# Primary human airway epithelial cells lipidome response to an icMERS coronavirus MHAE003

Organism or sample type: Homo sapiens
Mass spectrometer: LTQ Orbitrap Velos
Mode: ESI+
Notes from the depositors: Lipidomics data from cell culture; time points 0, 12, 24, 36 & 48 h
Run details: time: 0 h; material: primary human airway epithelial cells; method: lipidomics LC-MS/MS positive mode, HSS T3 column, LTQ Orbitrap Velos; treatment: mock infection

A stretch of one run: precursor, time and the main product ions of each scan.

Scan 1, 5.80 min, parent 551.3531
533.435; 100
493.447; 86
519.353; 69
495.411; 55
475.467; 48
534.493; 34
457.431; 30
523.987; 29
439.497; 23
477.423; 23
487.430; 20
123.008; 18
491.313; 17
441.351; 17

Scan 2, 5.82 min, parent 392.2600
329.327; 100
374.413; 45
113.131; 25
123.095; 24
295.363; 24
375.371; 24
157.203; 14
292.356; 14
347.380; 13
99.119; 12
357.433; 10
171.171; 9
311.369; 8
313.363; 6

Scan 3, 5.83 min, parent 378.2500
361.286; 100
360.379; 30
99.127; 20
292.285; 11
333.314; 11
343.388; 8
359.420; 8
157.205; 8
125.128; 5
332.275; 5
315.393; 5
320.321; 4
281.317; 4
155.060; 4

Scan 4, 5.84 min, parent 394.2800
376.430; 100
377.434; 94
297.295; 33
99.088; 25
331.298; 19
97.120; 18
349.378; 16
125.146; 15
123.126; 14
139.182; 11
141.154; 10
143.153; 9
113.139; 9
346.390; 9

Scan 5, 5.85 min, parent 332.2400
287.278; 100
315.338; 76
113.129; 72
127.165; 12
155.181; 9
288.071; 9
137.115; 8
300.333; 7
259.268; 6
146.996; 6
244.205; 6
185.221; 6
151.983; 5
283.110; 5

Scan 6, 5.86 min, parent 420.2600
402.345; 100
375.299; 89
357.237; 66
403.319; 60
123.016; 31
341.249; 31
374.365; 28
339.283; 27
385.325; 26
388.358; 22
169.112; 22
113.066; 21
332.332; 20
257.231; 19

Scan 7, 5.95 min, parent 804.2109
769.430; 100
787.290; 72
619.769; 41
723.703; 23
621.456; 5
705.624; 5
772.428; 5
770.245; 4
717.838; 4
785.908; 3
199.234; 3
193.165; 3
771.288; 2
577.564; 2

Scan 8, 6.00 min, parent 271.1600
253.233; 100
211.210; 89
169.199; 34
254.213; 18
235.296; 16
113.105; 11
151.148; 11
225.258; 11
239.250; 10
229.212; 8
197.244; 7
183.180; 7
195.239; 5
123.116; 5

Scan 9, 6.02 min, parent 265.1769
247.243; 100
233.178; 69
195.211; 28
149.152; 13
223.260; 12
205.200; 12
234.243; 10
229.266; 9
207.195; 7
189.219; 7
221.207; 7
248.257; 6
191.103; 6
201.076; 5

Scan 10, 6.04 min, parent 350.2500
332.343; 100
287.291; 25
276.281; 23
333.339; 12
305.287; 12
315.314; 9
99.099; 8
322.328; 8
123.148; 7
318.383; 7
280.295; 6
279.308; 6
262.209; 5
219.151; 5

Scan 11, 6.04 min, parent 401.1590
265.167; 100
383.267; 84
356.267; 13
355.250; 7
119.048; 4
384.187; 4
382.458; 3
265.964; 3
369.349; 2
129.072; 2
337.291; 2
327.352; 2
313.266; 2
338.301; 1

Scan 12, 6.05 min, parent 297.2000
265.325; 100
279.330; 81
237.295; 24
227.220; 12
239.294; 9
223.277; 8
266.136; 5
238.236; 3
165.061; 3
183.219; 3
241.280; 3
267.298; 3
229.228; 3
165.974; 2

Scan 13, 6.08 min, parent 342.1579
325.229; 100
297.275; 30
324.380; 26
212.986; 12
310.351; 8
279.344; 7
325.845; 6
258.296; 6
239.298; 4
265.306; 4
220.204; 4
91.078; 4
300.293; 3
282.266; 3

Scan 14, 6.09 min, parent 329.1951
98.984; 100
123.041; 55
149.059; 43
139.073; 37
181.084; 36
213.109; 31
137.057; 29
195.138; 26
165.087; 25
269.137; 24
241.142; 23
167.105; 22
140.107; 21
211.093; 19

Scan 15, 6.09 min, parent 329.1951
311.375; 100
297.310; 55
213.214; 41
255.285; 37
269.295; 37
314.350; 28
253.177; 24
312.344; 23
179.203; 23
283.259; 22
181.140; 17
229.255; 14
273.336; 13
139.163; 12

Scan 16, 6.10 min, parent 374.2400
311.331; 100
357.280; 66
329.336; 41
356.398; 39
291.285; 37
342.284; 12
339.326; 11
293.361; 9
251.312; 8
253.308; 8
109.115; 8
271.308; 7
123.165; 7
318.265; 7

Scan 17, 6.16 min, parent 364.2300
346.400; 100
292.339; 46
347.301; 15
319.389; 9
140.138; 8
332.322; 7
301.331; 5
123.150; 5
293.237; 4
329.313; 4
287.341; 3
322.402; 3
290.324; 2
113.117; 2

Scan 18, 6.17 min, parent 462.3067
399.387; 100
445.325; 93
444.684; 65
417.380; 40
365.423; 33
381.318; 24
430.428; 24
123.162; 22
388.474; 19
427.518; 16
443.980; 14
398.216; 13
137.137; 13
446.023; 12

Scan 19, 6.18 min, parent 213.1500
195.237; 100
153.183; 16
167.218; 12
196.155; 9
155.186; 4
139.134; 4
181.167; 3
185.143; 3
153.850; 2
111.133; 2
171.174; 2
123.060; 1
149.156; 1

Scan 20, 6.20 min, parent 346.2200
301.346; 100
329.306; 85
283.249; 64
328.329; 43
311.260; 14
269.202; 12
314.152; 8
327.691; 8
295.293; 7
237.296; 6
163.186; 5
153.144; 5
185.126; 5
225.259; 4

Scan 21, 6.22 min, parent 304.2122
286.270; 100
211.242; 98
287.297; 85
251.263; 41
237.251; 34
233.178; 31
269.290; 27
113.028; 20
234.258; 16
141.132; 12
154.824; 11
137.148; 10
221.213; 10
99.139; 8

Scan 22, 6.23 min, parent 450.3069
432.387; 100
387.431; 93
405.216; 62
433.355; 34
369.432; 20
363.345; 19
415.399; 18
418.513; 16
386.414; 15
372.431; 13
125.038; 13
292.357; 11
157.180; 11
399.449; 11

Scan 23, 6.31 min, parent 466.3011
448.414; 100
449.416; 60
403.437; 58
369.399; 53
385.341; 41
408.358; 40
419.465; 35
421.446; 34
392.468; 28
123.122; 27
387.401; 21
156.962; 21
353.323; 19
447.517; 18

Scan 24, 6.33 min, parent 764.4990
683.591; 100
331.343; 10
665.638; 10
595.569; 8
577.570; 7
375.380; 5
684.280; 4
579.774; 3
507.518; 3
489.485; 3
463.384; 2
419.488; 2
243.217; 2
621.557; 2

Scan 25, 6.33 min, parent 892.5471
199.133; 100
213.148; 33
99.044; 11
109.101; 8
133.086; 8
225.148; 8
111.044; 7
103.039; 5
155.070; 4
125.060; 4
181.122; 3
119.086; 3
183.138; 2
135.117; 2

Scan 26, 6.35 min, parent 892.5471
811.682; 100
793.703; 16
199.184; 12
705.543; 9
723.568; 7
331.288; 5
635.618; 4
810.594; 4
617.596; 4
661.610; 4
547.519; 3
749.701; 3
503.464; 3
375.315; 3

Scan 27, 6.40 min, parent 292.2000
273.331; 100
218.212; 63
215.169; 56
204.026; 35
210.114; 33
175.166; 31
231.182; 30
239.173; 24
164.209; 23
138.155; 21
204.985; 20
247.313; 19
150.134; 19
207.230; 19

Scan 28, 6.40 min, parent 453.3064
408.249; 100
210.185; 50
227.212; 27
292.202; 23
361.236; 15
372.228; 8
260.152; 7
332.233; 6
417.347; 4
360.228; 4
418.331; 3
435.358; 3
209.201; 3
226.180; 3

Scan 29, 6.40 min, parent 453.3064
408.337; 100
435.500; 19
210.261; 11
409.092; 7
227.266; 6
436.417; 5
244.242; 4
390.341; 4
226.259; 3
417.453; 2
292.295; 1
372.442; 1

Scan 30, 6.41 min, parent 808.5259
199.133; 100
213.148; 24
225.148; 10
133.086; 9
109.101; 4
183.138; 3
243.159; 3
117.091; 2
103.039; 2
177.112; 2
181.122; 1
113.060; 1
119.086; 1
155.106; 1

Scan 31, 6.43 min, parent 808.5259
727.606; 100
199.235; 23
709.630; 11
639.589; 7
621.596; 6
375.395; 4
225.254; 3
533.582; 3
243.225; 3
551.564; 2
357.431; 2
419.400; 2
728.474; 2
463.518; 2

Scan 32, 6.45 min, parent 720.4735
639.546; 100
199.224; 19
331.299; 10
621.547; 9
375.361; 6
551.521; 6
533.501; 5
463.400; 3
703.606; 2
225.206; 2
419.369; 2
243.264; 2
577.565; 2
445.349; 2

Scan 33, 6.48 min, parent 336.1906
318.371; 100
252.230; 51
308.335; 19
252.851; 6
308.968; 2
273.338; 1

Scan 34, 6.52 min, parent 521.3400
463.366; 100
445.376; 94
215.134; 79
503.381; 62
489.383; 51
181.149; 34
458.411; 22
339.302; 21
409.428; 19
461.416; 16
123.101; 16
504.382; 15
427.378; 15
444.527; 12

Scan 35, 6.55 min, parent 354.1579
336.338; 100
337.353; 40
309.254; 38
291.248; 23
175.188; 19
103.118; 19
293.261; 18
296.232; 16
322.291; 15
335.303; 15
280.208; 13
271.177; 7
298.350; 7
266.286; 7

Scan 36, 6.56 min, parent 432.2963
415.427; 100
387.358; 81
369.322; 70
414.448; 56
329.372; 19
123.142; 15
400.295; 14
397.399; 14
321.233; 10
181.205; 10
139.174; 9
413.485; 8
99.078; 7
179.174; 6

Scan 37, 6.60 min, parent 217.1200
149.074; 100
189.154; 37
175.217; 30
199.231; 26
159.194; 16
161.144; 8
173.168; 5
147.072; 5
176.130; 4
158.058; 3
185.152; 3
200.200; 2
155.182; 2
138.150; 2

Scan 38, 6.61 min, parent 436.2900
373.415; 100
418.487; 32
391.428; 19
372.403; 13
419.454; 9
374.292; 5
378.454; 5
390.389; 5
404.461; 4
123.120; 3
401.482; 2
359.399; 2
160.206; 1
349.386; 1

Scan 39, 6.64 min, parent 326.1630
281.192; 100
308.328; 37
309.266; 27
243.141; 24
266.317; 8
207.096; 8
282.106; 6
294.322; 4
250.279; 3
227.205; 3
211.059; 3
226.191; 2
123.117; 2
238.208; 2

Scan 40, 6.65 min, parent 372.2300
288.267; 100
327.276; 99
355.281; 62
354.288; 52
309.271; 35
289.271; 15
326.293; 10
270.314; 6
291.363; 6
312.284; 6
328.208; 5
337.366; 3
356.216; 3
298.373; 2

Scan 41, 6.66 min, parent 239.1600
221.276; 100
163.153; 30
203.242; 10
123.131; 9
220.221; 6
179.211; 6
113.141; 4
197.239; 4
161.169; 3
138.122; 3
183.177; 3
149.192; 3
195.158; 3
207.217; 3

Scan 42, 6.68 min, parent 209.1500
191.148; 100
191.804; 20
135.145; 9
149.161; 7
173.173; 6
177.224; 6
125.146; 3
152.171; 3
133.080; 3
113.154; 3
150.009; 2
163.826; 1
111.066; 1

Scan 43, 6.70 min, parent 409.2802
392.422; 100
292.321; 16
293.324; 12
393.061; 9
364.393; 6
333.386; 4
332.359; 3
363.449; 1
349.361; 1

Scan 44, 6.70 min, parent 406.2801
304.165; 100
322.176; 69
378.334; 39
361.127; 22
361.231; 20
360.227; 17
220.108; 16
360.123; 12
97.065; 8
209.117; 8
221.117; 7
99.080; 6
113.060; 6
123.081; 6

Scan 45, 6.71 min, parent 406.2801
304.379; 100
361.371; 33
360.389; 25
388.429; 20
389.362; 17
343.337; 13
276.345; 4
322.389; 3
123.136; 2
348.380; 2
359.691; 2
306.322; 2
329.395; 2
350.430; 2

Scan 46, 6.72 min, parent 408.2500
292.336; 100
332.387; 22
360.431; 15
293.096; 13
362.384; 10
363.366; 9
390.435; 7
361.446; 6
391.356; 4
373.405; 3
305.342; 3
333.192; 3
372.449; 2
344.424; 2

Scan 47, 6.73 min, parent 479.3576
392.380; 100
462.463; 45
461.501; 36
421.402; 22
292.307; 17
447.432; 17
434.417; 16
416.456; 14
419.459; 12
277.265; 10
470.897; 8
273.328; 6
444.508; 6
460.430; 5

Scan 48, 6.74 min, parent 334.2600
316.185; 100
250.119; 63
260.122; 6
249.135; 5
97.065; 4
164.106; 4
298.205; 4
306.183; 3
161.039; 3
113.060; 3
189.797; 3
147.178; 3
309.767; 3
295.977; 3

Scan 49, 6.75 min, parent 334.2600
316.324; 100
250.210; 69
271.268; 30
317.242; 24
289.319; 19
141.151; 11
306.356; 11
127.162; 8
276.342; 8
171.159; 8
302.299; 6
99.061; 5
251.209; 5
212.221; 4

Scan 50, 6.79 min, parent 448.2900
403.340; 100
283.215; 65
385.332; 53
430.432; 28
402.336; 21
431.449; 20
318.337; 13
349.430; 11
374.455; 10
171.196; 10
367.334; 10
413.455; 10
432.337; 8
388.447; 7

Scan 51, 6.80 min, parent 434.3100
333.292; 100
389.339; 82
416.404; 44
417.375; 32
371.357; 29
123.131; 14
402.419; 13
332.404; 13
376.435; 12
374.415; 11
399.431; 9
157.129; 9
388.326; 8
111.075; 8

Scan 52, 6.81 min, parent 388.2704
325.276; 100
343.265; 49
309.320; 36
371.332; 28
370.386; 25
307.250; 8
225.286; 7
353.186; 7
113.098; 5
356.309; 4
285.332; 4
157.107; 4
291.331; 4
286.324; 4

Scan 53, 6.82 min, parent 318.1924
171.137; 100
301.244; 35
113.116; 17
255.293; 14
169.194; 14
273.331; 8
299.324; 7
153.190; 7
123.151; 7
127.134; 6
234.151; 6
283.340; 5
258.272; 4
165.165; 4

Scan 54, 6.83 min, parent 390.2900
372.430; 100
169.220; 49
327.367; 29
345.422; 28
373.379; 25
123.155; 13
334.385; 13
306.330; 11
151.165; 9
288.358; 7
277.311; 7
358.445; 6
316.383; 5
227.259; 5

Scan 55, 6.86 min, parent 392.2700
292.322; 100
374.443; 18
295.350; 11
329.323; 9
292.996; 9
99.094; 7
347.336; 5
157.109; 5
97.127; 4
123.010; 4
373.364; 3
113.101; 3
311.304; 3
375.296; 3

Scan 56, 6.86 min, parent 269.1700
251.316; 100
213.240; 15
195.249; 15
252.280; 8
211.195; 8
237.205; 6
123.130; 6
169.213; 4
227.257; 3
193.220; 3
191.220; 2
137.098; 2
142.992; 2
241.258; 1

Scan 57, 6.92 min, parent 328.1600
283.278; 100
310.268; 9
265.256; 7
311.311; 5
245.203; 3
254.279; 2
255.227; 1
281.966; 1
293.342; 1
266.285; 1
270.213; 1
296.336; 1

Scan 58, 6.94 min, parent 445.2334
429.293; 100
427.424; 33
413.391; 25
329.368; 17
382.427; 15
377.433; 15
400.448; 12
428.363; 12
313.333; 12
357.396; 10
295.289; 9
364.441; 8
339.316; 8
269.322; 7

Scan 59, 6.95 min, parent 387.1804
105.141; 100
281.242; 52
263.225; 19
127.092; 16
369.371; 11
265.203; 10
119.142; 7
233.243; 5
145.119; 5
245.168; 5
341.394; 4
370.402; 4
97.060; 4
137.073; 3

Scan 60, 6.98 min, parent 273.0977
213.115; 100
255.278; 22
203.148; 13
213.903; 12
215.263; 7
245.195; 6
231.241; 5
256.305; 5
228.290; 4
227.203; 3
149.110; 3
157.165; 2
199.123; 2
237.241; 2
